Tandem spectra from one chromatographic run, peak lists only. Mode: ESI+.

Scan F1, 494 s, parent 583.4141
{"mass": [107.0553, 119.0568, 121.0726, 131.0582, 133.0739, 143.0591, 145.0751, 147.0905, 157.0772, 158.0836, 159.0917, 169.0792, 171.0947, 173.1093, 175.1247, 183.0952, 184.1018, 185.1114, 191.1223, 195.0972, 197.1113, 199.1291, 207.0969, 209.1126, 221.1142, 223.1305, 233.1158, 235.1305, 237.1458, 247.1322, 249.1480, 251.1629, 261.1484, 265.1786, 275.1640, 283.1921],
 "intensity": [37, 75, 60, 51, 61, 53, 96, 37, 100, 29, 49, 32, 71, 80, 26, 77, 38, 37, 32, 42, 39, 47, 39, 75, 47, 51, 28, 42, 26, 43, 39, 28, 31, 25, 48, 28]}

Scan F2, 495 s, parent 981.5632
{"mass": [95.0548, 137.0327, 149.0707, 173.1094, 184.0525, 185.1081, 305.1378, 313.1973, 381.1821, 419.2500, 443.2159, 449.2505, 451.3090, 455.2162, 517.2755, 579.3868, 623.2454, 625.4361, 639.3704, 659.4448, 665.4185, 668.2820, 679.3351, 680.3369, 705.3479, 706.3466, 779.4991, 781.4636, 819.5143, 978.6324, 979.6185, 979.6792, 981.5612],
 "intensity": [1, 1, 1, 1, 1, 1, 1, 1, 1, 1, 1, 1, 1, 1, 2, 1, 1, 1, 1, 1, 2, 1, 10, 3, 3, 1, 2, 1, 1, 1, 1, 1, 100]}

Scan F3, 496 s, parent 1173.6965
{"mass": [857.4868, 858.4896, 859.4947, 1171.6864, 1173.6957],
 "intensity": [26, 15, 4, 2, 100]}

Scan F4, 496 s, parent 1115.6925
{"mass": [133.0733, 135.0911, 147.0905, 161.1082, 175.1253, 189.1431, 217.1775, 259.1528, 269.2142, 315.1832, 417.2013, 418.2042, 449.2315, 451.3092, 487.2460, 488.2472, 489.2537, 505.2507, 715.4189, 731.4046, 743.4689, 745.4224, 746.4063, 761.4792, 762.4854, 763.4286, 764.4330, 781.4607, 981.5548, 982.5825, 1001.6422, 1019.6489, 1020.6445, 1113.6641, 1113.7139, 1115.6765],
 "intensity": [10, 27, 15, 12, 12, 13, 15, 31, 10, 10, 16, 9, 11, 11, 100, 33, 14, 28, 10, 13, 13, 18, 14, 23, 14, 12, 12, 10, 11, 12, 19, 16, 15, 10, 10, 12]}

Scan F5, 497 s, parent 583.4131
{"mass": [84.9955, 93.0379, 105.0392, 107.0562, 119.0564, 121.0722, 123.0897, 131.0567, 133.0744, 143.0586, 144.0730, 145.0748, 147.0924, 157.0764, 159.0907, 167.1193, 169.0780, 171.0938, 173.1100, 183.0961, 185.1093, 193.0804, 195.0959, 199.1286, 209.1138, 221.1136, 223.1307, 235.1265, 237.1472, 251.1618, 261.1459, 269.1620, 275.1618, 283.1922, 315.1908, 331.2335],
 "intensity": [49, 29, 32, 33, 31, 39, 36, 39, 42, 51, 28, 100, 35, 95, 46, 29, 25, 69, 34, 54, 37, 35, 32, 36, 66, 34, 25, 27, 32, 27, 31, 67, 25, 29, 26, 26]}

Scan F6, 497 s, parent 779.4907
{"mass": [95.0536, 104.0765, 119.0574, 131.0584, 133.0747, 147.0910, 151.0873, 159.0922, 184.0518, 189.1416, 273.2068, 280.2488, 289.2056, 306.2324, 339.1829, 353.1983, 354.2064, 355.1922, 393.2297, 449.2061, 449.2617, 450.2692, 451.2771, 460.3164, 461.2958, 467.2766, 552.4714, 719.4896, 761.4805, 762.4946, 775.5941, 776.4752, 776.6005, 777.4732, 777.5878, 779.4893],
 "intensity": [10, 25, 8, 8, 11, 8, 6, 6, 31, 6, 9, 24, 6, 7, 10, 30, 10, 7, 7, 6, 100, 28, 7, 7, 11, 7, 16, 7, 9, 7, 30, 13, 36, 13, 10, 96]}

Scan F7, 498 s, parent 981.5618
{"mass": [82.9093, 95.0534, 128.1146, 226.9370, 227.1574, 283.0042, 307.2130, 314.0992, 333.2346, 401.1874, 405.1247, 507.2017, 544.3041, 625.4081, 641.4128, 650.3989, 653.3148, 653.4183, 654.3171, 674.2537, 679.3339, 680.3297, 705.3397, 731.3636, 732.3679, 734.3864, 813.4522, 814.4642, 819.5034, 820.5045, 839.4943, 978.6180, 979.5617, 979.6272, 981.5613],
 "intensity": [1, 1, 1, 1, 1, 1, 2, 1, 1, 1, 1, 1, 1, 1, 1, 1, 6, 1, 1, 1, 1, 1, 1, 5, 3, 1, 1, 1, 1, 1, 1, 1, 1, 1, 100]}

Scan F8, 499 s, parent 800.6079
{"mass": [104.0761, 107.0570, 131.0560, 132.0748, 149.1096, 161.1146, 178.0853, 184.0539, 213.1485, 215.1656, 217.1749, 275.1109, 279.1616, 307.2197, 339.1756, 353.2015, 355.1786, 357.1894, 361.2656, 371.2048, 465.2216, 467.2827, 468.2737, 472.3555, 474.2664, 530.3286, 544.3587, 549.3333, 707.4600, 741.4485, 742.4633, 797.4214, 797.5052, 798.5083, 798.5790, 800.6063],
 "intensity": [16, 1, 1, 9, 1, 1, 2, 10, 1, 1, 1, 1, 1, 1, 1, 2, 1, 1, 2, 1, 1, 1, 1, 1, 1, 1, 1, 1, 1, 3, 2, 2, 7, 6, 4, 100]}

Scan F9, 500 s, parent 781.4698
{"mass": [107.0548, 131.0575, 137.1062, 159.0924, 165.0681, 184.0532, 209.1218, 307.2139, 339.1361, 339.1707, 341.2393, 353.1972, 355.1821, 361.2690, 449.2631, 450.2638, 451.2805, 465.2240, 466.2289, 481.2458, 488.2224, 497.3035, 517.2237, 518.2203, 520.2115, 655.4019, 679.4041, 734.5294, 735.5519, 761.4877, 763.4543, 764.4631, 777.5733, 778.4985, 779.4914, 781.4684],
 "intensity": [1, 1, 1, 1, 1, 3, 1, 1, 1, 1, 1, 1, 1, 1, 3, 1, 1, 1, 1, 1, 2, 1, 2, 1, 1, 1, 2, 1, 1, 1, 3, 2, 1, 1, 10, 100]}

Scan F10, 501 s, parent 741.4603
{"mass": [184.0522, 185.0557, 307.2129, 465.2198, 491.2585, 492.2641, 555.4935, 741.4579],
 "intensity": [100, 7, 7, 5, 31, 7, 7, 95]}

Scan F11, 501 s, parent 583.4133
{"mass": [84.9942, 105.0396, 107.0551, 109.0724, 119.0570, 131.0580, 133.0730, 135.0891, 143.0593, 145.0753, 147.0892, 149.1060, 157.0760, 158.0832, 159.0919, 169.0787, 171.0928, 173.1093, 183.0941, 185.1101, 191.1217, 193.0788, 195.0969, 197.1114, 199.1296, 209.1113, 211.1272, 215.1605, 221.1129, 223.1296, 235.1275, 247.1293, 261.1484, 269.1609, 307.2155, 581.4135],
 "intensity": [45, 36, 72, 39, 57, 47, 89, 40, 35, 100, 64, 47, 65, 41, 43, 50, 61, 85, 79, 54, 47, 44, 37, 33, 49, 42, 36, 53, 55, 49, 34, 45, 44, 66, 49, 73]}

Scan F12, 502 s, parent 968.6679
{"mass": [104.0756, 132.0741, 314.0913, 544.3614, 545.3626, 546.3672, 562.3736, 563.3763, 968.6662],
 "intensity": [4, 6, 10, 73, 24, 3, 24, 7, 100]}

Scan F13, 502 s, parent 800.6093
{"mass": [86.0638, 93.0382, 104.0757, 105.0807, 132.0749, 133.0800, 135.0902, 137.1039, 143.0582, 169.0627, 175.0876, 178.0829, 184.0510, 185.0549, 217.1747, 307.2135, 319.1685, 345.1487, 353.2062, 355.1819, 356.1845, 361.2629, 362.2633, 428.3679, 467.2670, 518.4877, 544.3571, 563.3847, 638.4368, 741.4563, 742.4678, 797.5053, 798.4850, 798.5320, 798.5873, 800.6061],
 "intensity": [1, 1, 16, 1, 5, 1, 1, 1, 1, 1, 1, 3, 11, 1, 1, 1, 1, 1, 1, 1, 1, 2, 1, 1, 1, 1, 2, 1, 1, 1, 1, 3, 1, 3, 6, 100]}

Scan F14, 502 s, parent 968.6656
{"mass": [104.0749, 132.0744, 314.0865, 544.3607, 545.3637, 562.3718, 563.3789, 968.6664],
 "intensity": [7, 8, 9, 76, 24, 26, 8, 100]}

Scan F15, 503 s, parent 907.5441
{"mass": [85.0682, 133.0754, 183.0442, 184.0503, 283.0061, 285.2243, 309.2288, 311.2371, 313.2598, 347.2545, 369.2323, 387.1743, 388.2961, 469.2752, 493.2751, 518.4807, 631.3265, 632.3102, 655.3339, 656.3374, 657.3343, 727.5851, 741.4593, 745.4889, 746.4986, 749.4650, 764.5015, 765.4637, 766.4808, 839.5087, 845.5190, 851.5093, 851.5743, 904.5996, 905.5901, 907.5438],
 "intensity": [1, 1, 1, 1, 1, 1, 1, 1, 1, 1, 1, 1, 1, 1, 1, 1, 2, 1, 7, 3, 1, 1, 1, 2, 1, 1, 1, 1, 1, 1, 1, 1, 1, 1, 1, 100]}

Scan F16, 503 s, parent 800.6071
{"mass": [104.0764, 105.0784, 121.0718, 132.0745, 135.0900, 147.0928, 159.0945, 163.1324, 178.0865, 179.0856, 184.0517, 260.0295, 307.2107, 339.1821, 353.1723, 361.2639, 362.2650, 376.2733, 405.2950, 413.2408, 428.3672, 437.1881, 467.2812, 472.3582, 478.3177, 544.3546, 631.4113, 738.5096, 739.4794, 741.4724, 742.4586, 742.5241, 797.4998, 798.5065, 798.5685, 800.6082],
 "intensity": [15, 2, 1, 11, 1, 1, 1, 1, 1, 1, 11, 1, 1, 1, 1, 2, 1, 1, 1, 1, 1, 1, 1, 2, 1, 1, 1, 1, 1, 2, 2, 1, 2, 2, 4, 100]}

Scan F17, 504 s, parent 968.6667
{"mass": [104.0765, 132.0761, 314.0876, 544.3618, 545.3657, 546.3703, 562.3715, 563.3747, 623.4053, 625.4188, 626.4250, 968.6649],
 "intensity": [6, 4, 9, 62, 25, 4, 24, 9, 3, 3, 3, 100]}

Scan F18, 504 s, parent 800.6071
{"mass": [86.0614, 104.0761, 105.0798, 132.0743, 133.0708, 149.1054, 156.0848, 178.0849, 184.0519, 207.0771, 217.1744, 297.1791, 308.2987, 346.7793, 361.2639, 367.1867, 426.3017, 428.3721, 447.1853, 463.3074, 464.3141, 467.2865, 472.3600, 485.2693, 500.2171, 518.4885, 657.4349, 699.4600, 725.4800, 737.4900, 741.4473, 742.4641, 797.4990, 798.5645, 800.6075],
 "intensity": [1, 13, 1, 10, 1, 1, 1, 2, 7, 1, 1, 1, 1, 1, 1, 1, 1, 1, 1, 1, 1, 1, 1, 1, 2, 1, 1, 1, 1, 1, 3, 1, 3, 3, 100]}

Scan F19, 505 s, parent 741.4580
{"mass": [184.0520, 185.0541, 489.2413, 490.2437, 493.2758, 494.2725, 739.5048, 741.4589],
 "intensity": [92, 4, 13, 4, 9, 4, 4, 100]}

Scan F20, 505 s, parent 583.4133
{"mass": [105.0396, 107.0557, 119.0561, 121.0742, 131.0583, 133.0745, 143.0597, 145.0756, 157.0767, 158.0822, 159.0924, 169.0767, 170.0840, 171.0926, 173.1106, 183.0957, 185.1085, 194.0879, 195.0953, 197.1127, 199.1271, 207.0989, 209.1133, 210.1181, 221.1131, 221.1366, 222.1192, 223.1298, 235.1289, 237.1453, 247.1337, 249.1483, 261.1492, 263.1620, 275.1637, 487.3127],
 "intensity": [32, 27, 58, 40, 39, 38, 64, 70, 100, 26, 51, 58, 25, 57, 45, 74, 42, 28, 48, 51, 29, 24, 62, 30, 27, 27, 30, 42, 29, 31, 37, 40, 31, 29, 50, 24]}

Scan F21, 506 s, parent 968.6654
{"mass": [104.0755, 132.0744, 314.0889, 544.3605, 545.3656, 546.3633, 562.3739, 563.3770, 625.4250, 626.4288, 627.4350, 685.5320, 968.6636],
 "intensity": [5, 4, 9, 63, 18, 4, 25, 8, 9, 3, 3, 3, 100]}

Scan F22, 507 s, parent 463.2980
{"mass": [130.9721, 132.0811, 159.0948, 176.9800, 187.0042, 188.9800, 223.0452, 347.1696, 351.1721, 352.1643, 407.2289, 444.1631, 461.3063, 463.2990],
 "intensity": [2, 3, 3, 4, 2, 2, 3, 2, 11, 4, 3, 3, 3, 100]}

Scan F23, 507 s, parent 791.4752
{"mass": [81.0352, 175.0532, 175.0914, 184.0533, 189.0728, 215.0877, 239.2181, 291.2173, 295.1440, 313.2607, 333.2340, 353.1723, 367.3185, 375.2288, 447.2613, 449.2642, 463.2475, 465.2506, 467.2655, 489.2426, 497.3232, 507.2763, 509.2838, 534.5131, 543.2922, 596.5568, 653.4141, 733.4860, 735.4667, 735.5099, 770.5900, 778.5052, 788.5115, 788.5688, 789.5226, 791.4752],
 "intensity": [7, 10, 7, 42, 10, 8, 7, 7, 6, 21, 7, 7, 10, 7, 8, 19, 8, 17, 11, 16, 8, 10, 12, 8, 7, 8, 17, 9, 8, 12, 7, 7, 11, 12, 63, 100]}

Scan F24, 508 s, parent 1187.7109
{"mass": [857.4864, 858.4890, 859.4966, 1187.7106],
 "intensity": [94, 53, 19, 100]}

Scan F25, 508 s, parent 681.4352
{"mass": [187.0902, 213.1082, 297.1719, 315.1818, 329.1981, 339.1826, 343.1778, 353.1668, 353.1945, 355.1771, 367.3065, 369.1944, 370.1999, 387.2069, 399.2045, 429.2191, 430.2194, 621.4114, 622.4182, 623.4213, 678.4323, 678.5623, 679.4174, 679.4597, 681.4346],
 "intensity": [1, 1, 1, 1, 2, 1, 1, 2, 2, 1, 1, 19, 6, 2, 1, 11, 2, 6, 3, 2, 1, 1, 1, 1, 100]}

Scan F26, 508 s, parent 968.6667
{"mass": [104.0769, 132.0744, 314.0884, 544.3617, 545.3632, 546.3664, 562.3735, 563.3733, 907.5432, 908.5483, 968.6668],
 "intensity": [6, 4, 8, 60, 23, 4, 17, 8, 7, 5, 100]}

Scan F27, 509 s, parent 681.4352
{"mass": [137.0320, 169.0787, 187.0919, 213.1069, 297.1731, 329.2019, 353.1959, 354.2014, 355.1815, 369.1948, 370.1984, 387.2041, 399.2035, 429.2165, 430.2230, 431.2220, 621.4114, 622.4200, 678.4257, 679.4201, 681.4347],
 "intensity": [1, 1, 1, 1, 1, 2, 4, 1, 1, 23, 6, 2, 1, 11, 2, 1, 6, 3, 1, 1, 100]}

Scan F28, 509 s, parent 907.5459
{"mass": [121.0736, 184.0495, 313.2620, 518.4932, 591.4819, 651.3062, 652.3011, 659.3632, 660.3640, 661.3806, 745.4874, 767.4789, 768.4799, 907.5445],
 "intensity": [1, 1, 1, 1, 1, 2, 1, 7, 2, 1, 1, 1, 1, 100]}

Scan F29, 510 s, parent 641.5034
{"mass": [81.0359, 95.0530, 109.0714, 123.0888, 165.1414, 243.1928, 256.2489, 260.2217, 261.2245, 262.2371, 264.2525, 280.2480, 334.3001, 335.3009, 355.1773, 369.1942, 498.4631, 499.4670, 500.4778, 502.4932, 516.4740, 517.4778, 518.4883, 519.4900, 520.5039, 623.4952, 639.3991],
 "intensity": [6, 7, 10, 11, 5, 8, 7, 51, 10, 15, 7, 9, 27, 7, 5, 6, 84, 32, 23, 12, 100, 53, 34, 5, 9, 4, 5]}

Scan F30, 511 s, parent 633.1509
{"mass": [223.0470, 224.0462, 225.0250, 225.0432, 226.0246, 227.0248, 262.2402, 266.2311, 266.9855, 268.9817, 284.9952, 285.9948, 286.9951, 287.9964, 299.0509, 300.0503, 301.0499, 355.0619, 356.0605, 357.0593, 358.0590, 359.0527, 360.0213, 361.0172, 373.0885, 431.0787, 486.4646, 487.4683, 488.4734, 504.4716, 505.4767, 631.4505, 633.1500],
 "intensity": [3, 1, 1, 1, 1, 1, 1, 1, 1, 1, 1, 1, 2, 1, 2, 1, 3, 2, 2, 5, 1, 1, 1, 1, 1, 1, 1, 1, 1, 1, 1, 1, 100]}

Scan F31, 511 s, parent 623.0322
{"mass": [289.9291, 331.9438, 339.1825, 351.9512, 393.9627, 413.9693, 415.9665, 455.9832, 457.9812, 475.9907, 477.9850, 478.9829, 540.0040, 541.0061, 558.0135, 623.0315],
 "intensity": [4, 7, 8, 6, 17, 10, 10, 16, 6, 16, 32, 4, 82, 10, 26, 100]}

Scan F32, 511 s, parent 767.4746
{"mass": [93.0366, 119.0551, 121.0724, 131.0572, 133.0752, 135.0911, 145.0733, 147.0910, 159.0928, 161.1092, 171.0946, 173.1078, 175.1243, 184.0517, 215.1627, 259.1915, 307.2154, 331.2158, 333.2329, 491.2581, 492.2622, 517.2746, 518.2776, 519.2789, 605.4148, 607.4371, 633.1499, 765.5091, 765.5750, 767.4735],
 "intensity": [1, 1, 1, 1, 1, 1, 1, 1, 1, 1, 1, 1, 1, 1, 1, 1, 1, 1, 3, 15, 5, 12, 3, 1, 1, 1, 1, 2, 1, 100]}

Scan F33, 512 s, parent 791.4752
{"mass": [184.0517, 243.0670, 333.2314, 515.2588, 516.2631, 517.2740, 518.2784, 788.5753, 789.5175, 791.4736],
 "intensity": [1, 1, 1, 15, 5, 15, 4, 1, 1, 100]}

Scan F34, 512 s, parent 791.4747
{"mass": [161.1091, 184.0521, 243.0680, 333.2281, 515.2601, 516.2636, 517.2731, 518.2777, 519.2786, 788.5770, 789.5142, 791.4740],
 "intensity": [1, 1, 3, 1, 19, 5, 19, 6, 1, 1, 2, 100]}

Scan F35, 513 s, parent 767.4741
{"mass": [93.0382, 107.0533, 131.0596, 133.0738, 135.0894, 145.0780, 147.0917, 148.0964, 149.1059, 159.0896, 161.1082, 171.0950, 173.1097, 184.0508, 185.1127, 199.1263, 241.1775, 257.1744, 259.1927, 307.2167, 331.2138, 333.2299, 334.2422, 491.2571, 492.2605, 495.2871, 517.2723, 518.2771, 519.2775, 605.4117, 607.4307, 764.4691, 764.5568, 765.4718, 765.5222, 767.4752],
 "intensity": [1, 1, 2, 1, 2, 1, 2, 1, 1, 1, 2, 2, 2, 1, 1, 1, 2, 1, 1, 1, 3, 5, 1, 16, 7, 1, 13, 4, 1, 1, 1, 1, 1, 2, 2, 100]}

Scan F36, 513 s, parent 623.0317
{"mass": [289.9302, 331.9433, 339.1822, 351.9489, 393.9627, 413.9706, 415.9669, 455.9832, 457.9770, 475.9883, 477.9841, 478.9837, 540.0038, 541.0054, 558.0147, 623.0320],
 "intensity": [4, 8, 5, 6, 17, 12, 10, 15, 5, 15, 29, 4, 86, 9, 27, 100]}

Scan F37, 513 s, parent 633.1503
{"mass": [107.0531, 119.0592, 133.0730, 147.0890, 161.0721, 173.0379, 179.0833, 191.0841, 223.1306, 248.1147, 255.1221, 262.2337, 263.2406, 266.2314, 269.1772, 284.1370, 284.9958, 293.1548, 300.0499, 321.1710, 339.1802, 355.0598, 356.0635, 357.0577, 465.3290, 477.3176, 486.4637, 487.4653, 488.4703, 504.4728, 505.4739, 613.4356, 630.4298, 631.4361, 631.4929, 633.1525],
 "intensity": [3, 4, 6, 3, 5, 5, 8, 4, 3, 3, 3, 5, 4, 3, 4, 4, 3, 3, 4, 4, 4, 4, 4, 8, 4, 4, 12, 14, 5, 4, 13, 3, 5, 12, 5, 100]}

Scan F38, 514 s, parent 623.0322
{"mass": [289.9295, 311.9381, 331.9436, 339.1823, 351.9500, 353.9473, 373.9552, 393.9625, 413.9706, 415.9652, 455.9822, 457.9784, 475.9892, 477.9844, 540.0036, 541.0046, 558.0154, 623.0316],
 "intensity": [5, 4, 12, 13, 8, 4, 5, 18, 13, 10, 14, 6, 18, 30, 80, 9, 27, 100]}

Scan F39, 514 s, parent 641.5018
{"mass": [81.0364, 95.0537, 109.0705, 123.0884, 165.1423, 243.1932, 256.2463, 260.2224, 261.2256, 262.2349, 264.2527, 280.2537, 283.2485, 334.3004, 335.3021, 387.2113, 389.1860, 498.4629, 499.4665, 500.4794, 501.4806, 502.4960, 516.4728, 517.4778, 518.4905, 519.5018, 520.5051, 623.4888, 638.5153, 639.4181, 639.5132],
 "intensity": [7, 10, 12, 10, 5, 5, 6, 36, 9, 21, 8, 7, 7, 26, 6, 4, 4, 73, 23, 32, 7, 16, 100, 37, 29, 9, 14, 6, 9, 7, 6]}

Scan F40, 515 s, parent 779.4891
{"mass": [175.0543, 184.0515, 339.1866, 340.1885, 353.1983, 354.2078, 449.2591, 450.2655, 451.2687, 642.4272, 679.4017, 761.4883, 775.5947, 776.6020, 777.4755, 777.6085, 779.4873],
 "intensity": [3, 14, 4, 3, 28, 6, 67, 24, 9, 3, 3, 3, 11, 17, 5, 3, 100]}

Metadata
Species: Sarcophyton glaucum
Acquired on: maXis
Study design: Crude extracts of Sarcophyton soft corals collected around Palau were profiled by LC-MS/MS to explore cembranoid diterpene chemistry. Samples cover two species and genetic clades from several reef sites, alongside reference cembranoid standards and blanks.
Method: C18 reverse phase, ESI positive, maXis
Extract: dichloromethane-methanol (1:1)
Material: soft coral crude extract
Setting: Short Drop-Off
Latitude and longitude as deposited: 7.27 N, 134.53 E
Strain: S. glaucum clade F
Project: Sarcophyton coral samples from Palau
Repository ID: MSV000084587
